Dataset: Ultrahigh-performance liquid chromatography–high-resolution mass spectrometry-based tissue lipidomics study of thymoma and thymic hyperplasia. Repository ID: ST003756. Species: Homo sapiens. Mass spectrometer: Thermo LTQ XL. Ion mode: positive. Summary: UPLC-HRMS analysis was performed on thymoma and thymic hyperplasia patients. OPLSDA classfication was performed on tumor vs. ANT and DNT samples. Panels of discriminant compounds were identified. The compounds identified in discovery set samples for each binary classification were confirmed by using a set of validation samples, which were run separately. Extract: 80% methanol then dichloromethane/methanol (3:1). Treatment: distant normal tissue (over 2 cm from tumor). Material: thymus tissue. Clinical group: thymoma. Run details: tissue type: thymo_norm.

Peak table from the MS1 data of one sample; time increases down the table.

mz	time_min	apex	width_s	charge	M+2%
854.694	14.92	4.2e3	7	-	-
580.601	14.92	3.9e3	7	-	-
1153.825	14.92	3.9e3	4	-	-
955.010	14.92	3.4e3	7	-	-
686.618	14.92	3.4e3	23	-	-
429.348	14.92	3.2e3	12	-	-
996.304	14.92	3.2e3	8	-	-
618.262	14.92	2.8e3	9	-	-
904.757	14.94	2.0e4	20	-	-
134.986	14.94	8.7e3	43	-	-
990.791	14.94	4.4e3	13	1	-
936.764	14.94	4.2e3	15	-	-
963.797	14.94	3.3e3	26	-	-
836.237	14.94	3.3e3	8	-	-
928.757	14.95	2.0e4	13	1	-
902.741	14.95	1.2e4	18	-	-
818.685	14.95	4.5e3	16	-	-
197.153	14.95	3.6e3	6	-	-
636.554	14.95	3.3e3	24	-	-
935.762	14.95	3.0e3	9	-	-
239.148	14.95	2.9e3	17	-	-
989.808	14.95	2.8e3	10	-	-
933.712	14.95	2.5e3	11	-	-
246.242	14.95	2.5e3	18	-	-
651.675	14.97	5.0e4	5	1	8
930.773	14.97	3.9e4	13	1	-
798.679	14.97	6.6e3	10	1	-
961.778	14.97	3.4e3	10	1	-
158.081	14.97	3.0e3	11	-	-
925.997	14.97	2.6e3	4	-	-
656.580	14.99	3.6e4	24	1	-
958.804	14.99	3.1e4	11	1	-
956.788	14.99	2.9e4	14	1	-
716.637	14.99	7.4e3	10	1	-
610.537	14.99	3.7e3	33	-	-
684.612	15.01	4.1e4	19	1	-
744.668	15.01	9.0e3	9	1	-
803.699	15.01	7.3e3	6	1	-
835.718	15.01	4.2e3	65	-	-
844.677	15.01	3.7e3	9	-	-
626.569	15.01	3.6e3	35	-	-
146.081	15.01	3.5e3	11	-	-
111.055	15.01	3.0e3	18	-	-
129.102	15.01	3.0e3	27	-	-
402.393	15.01	2.8e3	22	-	-
120.065	15.01	2.7e3	24	-	-
966.832	15.01	2.7e3	9	-	-
316.963	15.01	2.6e3	10	-	-
841.712	15.02	2.0e4	9	1	11
818.658	15.02	3.6e3	4	-	-
174.127	15.02	3.2e3	23	-	-
610.622	15.02	2.7e3	16	-	-
693.684	15.04	3.0e4	9	1	12
568.564	15.04	1.2e4	37	1	-
903.745	15.04	7.4e3	21	-	-
815.655	15.04	7.1e3	9	1	-
746.626	15.04	6.9e3	28	1	-
992.846	15.04	5.2e3	14	1	-
964.815	15.04	3.8e3	12	-	-
658.586	15.04	3.3e3	19	-	-
628.585	15.04	2.8e3	32	-	-
580.565	15.04	2.6e3	30	-	-
326.268	15.04	2.5e3	17	-	-
816.676	15.06	9.8e3	4	-	-
652.657	15.06	7.6e3	6	1	-
808.700	15.06	7.5e3	13	-	-
158.081	15.06	6.7e3	21	-	-
630.615	15.06	6.6e3	9	-	-
273.493	15.06	5.9e3	12	-	-
800.302	15.06	5.8e3	11	1	-
1046.780	15.06	5.6e3	13	1	-
782.685	15.06	5.0e3	14	-	-
624.233	15.06	5.0e3	13	-	-
990.832	15.06	4.1e3	5	-	-
1020.766	15.06	3.5e3	12	-	-
975.748	15.06	3.4e3	4	-	-
1074.811	15.06	3.4e3	9	-	-
916.776	15.06	3.3e3	15	-	-
890.742	15.06	3.3e3	19	-	-
336.007	15.06	2.6e3	24	-	-
984.817	15.06	2.6e3	4	-	-
837.678	15.08	1.9e4	6	1	-
701.569	15.08	6.5e3	31	1	-
953.647	15.08	4.7e3	6	-	-
832.699	15.08	3.8e3	30	-	-
827.675	15.08	3.2e3	4	-	-
864.726	15.08	3.1e3	6	-	-
203.927	15.08	3.0e3	5	-	-
198.697	15.08	2.7e3	10	-	-
667.669	15.09	2.5e4	6	1	-
885.660	15.09	2.2e4	7	1	15
251.143	15.09	1.1e4	87	-	-
604.599	15.09	6.0e3	7	-	-
482.951	15.09	4.8e3	5	-	-
687.553	15.09	4.1e3	29	-	-
944.788	15.09	3.3e3	18	-	-
608.631	15.09	2.8e3	6	-	-
966.791	15.09	2.7e3	9	-	-
634.648	15.11	3.7e4	6	1	-
815.744	15.11	7.7e3	7	-	-
776.275	15.11	5.1e3	5	-	-
713.567	15.11	3.8e3	7	-	-
924.783	15.11	3.3e3	18	-	-
802.302	15.11	3.3e3	9	-	-
566.549	15.11	3.3e3	37	-	-
631.618	15.11	3.2e3	14	-	-
921.754	15.11	3.2e3	10	-	-
641.624	15.11	3.1e3	24	-	-
919.776	15.11	3.1e3	14	-	-
654.600	15.11	3.0e3	26	-	-
783.688	15.11	2.7e3	11	-	-
762.659	15.13	3.3e4	6	1	11
734.627	15.13	2.7e4	7	1	-
265.195	15.13	6.8e3	143	-	-
911.750	15.13	3.9e3	14	-	-
952.817	15.13	3.7e3	19	-	-
884.732	15.13	3.5e3	41	1	-
922.767	15.14	1.2e4	16	-	-
858.716	15.14	3.4e3	33	-	-
788.673	15.16	1.1e4	9	-	-
761.645	15.16	8.7e3	24	-	-
223.148	15.16	8.4e3	80	-	-
158.117	15.16	4.7e3	27	-	-
700.260	15.16	4.6e3	4	-	-
794.742	15.16	4.2e3	25	-	-
692.652	15.16	2.9e3	6	-	-
896.756	15.18	2.9e3	15	-	-
646.648	15.18	2.8e3	4	-	-
161.071	15.18	2.6e3	11	-	-
957.267	15.19	2.9e4	6	1	67
910.745	15.19	7.5e3	19	-	-
948.282	15.19	7.2e3	5	-	-
949.279	15.19	7.1e3	5	-	-
907.316	15.19	6.9e3	5	1	-
802.629	15.19	6.7e3	6	1	-
907.197	15.19	5.1e3	5	-	-
908.344	15.19	4.6e3	4	-	-
982.804	15.19	4.2e3	50	-	-
226.568	15.19	4.0e3	4	-	-
800.708	15.19	3.6e3	4	-	-
101.030	15.21	6.2e4	6	-	-
907.302	15.21	1.6e4	6	1	48
947.281	15.21	7.2e3	6	-	-
962.317	15.21	7.2e3	4	-	-
670.596	15.21	5.0e3	26	-	-
618.251	15.21	3.4e3	9	-	-
226.818	15.21	3.1e3	4	-	-
812.693	15.23	1.3e4	7	1	36
976.813	15.23	1.3e4	14	1	-
938.778	15.23	1.3e4	22	2	-
662.643	15.23	5.6e3	7	-	-
429.342	15.23	4.3e3	9	-	-
684.647	15.23	4.2e3	15	-	-
964.319	15.23	3.2e3	4	-	-
352.247	15.23	3.0e3	12	-	-
989.814	15.23	2.5e3	11	-	-
829.713	15.25	4.9e4	13	1	12
950.799	15.25	1.6e4	16	1	-
560.574	15.25	1.5e4	6	1	-
822.715	15.25	1.3e4	13	1	-
637.658	15.25	8.1e3	6	-	-
796.700	15.25	7.5e3	18	1	-
665.689	15.25	7.2e3	6	1	-
923.770	15.25	7.1e3	13	-	-
880.758	15.25	6.5e3	16	-	-
908.771	15.25	3.6e3	18	-	-
1071.326	15.25	3.1e3	7	1	-
850.710	15.25	3.0e3	11	-	-
359.010	15.25	2.9e3	12	-	-
620.632	15.26	2.9e4	7	1	-
378.999	15.26	7.5e3	92	-	-
786.657	15.26	5.1e3	10	-	-
848.731	15.26	5.0e3	26	-	-
874.747	15.26	5.0e3	23	1	-
852.726	15.26	4.7e3	13	1	-
622.648	15.26	4.4e3	7	-	-
300.201	15.26	2.9e3	41	-	-
878.742	15.28	1.3e4	10	1	-
586.589	15.28	4.1e3	7	-	-
268.076	15.28	2.8e3	21	-	-
696.611	15.30	1.1e4	12	1	-
104.114	15.30	4.1e3	54	-	-
937.778	15.30	3.9e3	10	-	-
719.598	15.30	2.8e3	15	-	-
436.349	15.30	2.6e3	17	-	-
517.427	15.30	2.6e3	26	-	-
904.758	15.31	6.7e4	10	1	-
930.774	15.31	6.5e4	10	1	-
145.169	15.31	6.4e4	142	-	-
907.776	15.31	2.0e4	12	-	-
724.642	15.31	1.7e4	11	1	-
817.714	15.31	1.6e4	7	1	17
750.658	15.31	9.1e3	10	1	-
196.803	15.31	8.0e3	6	-	-
834.715	15.31	7.0e3	61	-	-
640.621	15.31	5.7e3	13	-	-
716.588	15.31	5.3e3	31	-	-
172.152	15.31	3.3e3	22	-	-
824.693	15.31	3.2e3	10	-	-
992.828	15.31	2.9e3	10	-	-
